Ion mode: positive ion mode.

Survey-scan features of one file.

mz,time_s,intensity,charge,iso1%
635.637,945,4.1e1,-,-
572.504,945,3.7e1,-,-
569.575,945,3.7e1,-,-
938.597,945,2.9e1,-,-
184.985,945,7.4e1,-,-
577.545,945,3.8e1,-,-
551.524,945,2.9e1,-,-
666.687,945,2.8e1,-,-
714.680,945,2.8e1,2,68
716.696,945,2.6e1,-,-
782.558,945,2.2e1,-,-
493.222,945,2.2e1,-,-
576.546,946,6.3e1,-,-
630.589,946,5.1e1,-,-
660.639,946,4.6e1,-,-
593.580,946,4.3e1,-,-
633.601,946,3.4e1,-,-
146.978,946,2.8e1,-,-
541.549,946,2.6e1,-,-
708.725,946,2.4e1,-,-
689.664,946,2.3e1,-,-
673.629,946,2.0e1,-,-
621.418,946,2.0e1,-,-
494.463,946,3.3e1,-,-
653.649,946,2.9e1,-,-
588.545,947,5.3e1,-,-
574.531,947,4.8e1,-,-
471.242,947,4.5e1,-,-
555.566,947,3.4e1,-,-
245.879,947,3.0e1,-,-
615.556,947,2.8e1,-,-
574.521,947,4.6e1,-,-
567.562,947,4.5e1,-,-
676.659,947,4.5e1,-,-
565.546,947,4.0e1,-,-
731.424,947,3.7e1,-,-
672.642,947,3.6e1,-,-
399.211,947,3.5e1,-,-
659.373,947,2.7e1,-,-
587.520,947,2.6e1,-,-
542.563,947,2.3e1,-,-
608.414,947,2.1e1,-,-
618.587,948,6.4e1,1,54
536.512,948,6.4e1,-,-
534.500,948,4.9e1,-,-
686.657,948,3.5e1,-,-
569.583,948,3.0e1,-,-
970.583,948,2.9e1,-,-
661.627,948,2.8e1,-,-
506.459,948,2.3e1,-,-
671.618,948,2.0e1,-,-
650.655,948,5.6e1,-,-
548.512,948,5.3e1,-,-
529.373,948,4.8e1,-,-
688.660,948,3.3e1,-,-
508.263,948,3.0e1,-,-
525.509,948,2.9e1,-,-
535.493,948,2.4e1,-,-
528.547,948,2.4e1,-,-
684.640,948,2.3e1,-,-
623.614,949,4.6e1,-,-
510.494,949,4.4e1,-,-
628.572,949,4.3e1,-,-
633.611,949,3.2e1,-,-
146.982,949,3.0e1,-,-
700.659,949,2.6e1,-,-
929.587,949,5.0e1,-,-
413.261,949,3.8e1,-,-
692.684,949,3.8e1,-,-
534.492,949,3.6e1,-,-
223.992,949,3.5e1,-,-
549.507,949,3.4e1,-,-
427.298,949,3.4e1,-,-
625.627,949,3.1e1,-,-
665.663,949,2.7e1,-,-
165.989,949,2.0e1,-,-
441.305,950,6.9e1,-,-
614.555,950,4.7e1,-,-
663.639,950,3.9e1,-,-
647.613,950,3.5e1,-,-
561.509,950,2.6e1,-,-
142.990,950,2.6e1,-,-
566.554,950,9.0e1,-,-
564.543,950,8.5e1,-,-
538.527,950,7.2e1,-,-
590.554,950,6.5e1,-,-
644.611,950,4.3e1,-,-
597.601,950,4.0e1,-,-
969.564,950,3.4e1,-,-
649.637,950,3.4e1,-,-
541.551,950,2.8e1,-,-
532.479,950,2.8e1,-,-
537.508,950,2.6e1,-,-
583.600,950,2.6e1,-,-
464.395,950,2.2e1,-,-
552.543,951,8.7e1,1,46
596.604,951,6.0e1,-,-
706.705,951,2.5e1,-,-
563.528,951,3.7e1,-,-
702.673,951,3.1e1,-,-
